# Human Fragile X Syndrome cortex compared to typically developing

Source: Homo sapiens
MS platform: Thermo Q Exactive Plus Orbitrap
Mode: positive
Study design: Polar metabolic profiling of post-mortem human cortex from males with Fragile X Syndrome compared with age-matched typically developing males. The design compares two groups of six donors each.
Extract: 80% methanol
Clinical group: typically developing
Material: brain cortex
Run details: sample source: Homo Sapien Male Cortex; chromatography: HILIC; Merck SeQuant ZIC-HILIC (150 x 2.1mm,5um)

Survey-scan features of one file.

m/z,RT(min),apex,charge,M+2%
273.084,5.20,1.6e6,1,-
159.028,5.22,2.8e7,1,-
86.097,5.22,2.3e7,-,-
138.043,5.22,7.5e6,1,-
295.066,5.22,7.3e6,1,-
119.035,5.22,1.8e6,1,-
104.071,5.22,1.2e6,-,-
269.143,5.25,7.5e5,1,-
169.097,5.25,7.2e5,-,-
74.097,5.29,2.7e6,-,-
220.118,5.29,1.1e6,-,-
268.140,5.32,6.0e6,-,-
119.035,5.32,1.5e6,-,-
215.154,5.34,2.0e6,1,-
155.154,5.34,1.5e6,-,-
86.097,5.36,2.9e7,1,-
144.102,5.36,3.3e6,-,-
132.102,5.39,5.9e7,1,-
113.108,5.39,2.8e6,-,-
130.050,5.39,1.7e6,-,-
228.098,5.39,9.0e5,1,-
86.097,5.41,2.6e7,1,-
130.050,5.48,2.2e6,-,-
427.108,5.51,1.8e6,-,-
186.112,5.53,1.9e6,1,-
241.079,5.53,1.4e6,1,-
204.123,5.55,2.6e7,1,1
171.149,5.55,4.4e6,-,-
133.032,5.55,1.8e6,-,-
162.076,5.55,1.4e6,1,-
144.982,5.55,1.0e6,-,-
137.046,5.60,8.3e7,-,-
86.097,5.60,1.8e7,-,-
150.058,5.60,8.2e6,-,-
84.045,5.62,8.9e5,-,-
198.087,5.65,3.1e6,1,-
133.106,5.65,2.3e6,-,-
72.081,5.65,7.9e5,-,-
219.097,5.67,6.4e6,1,1
130.050,5.67,3.8e6,-,-
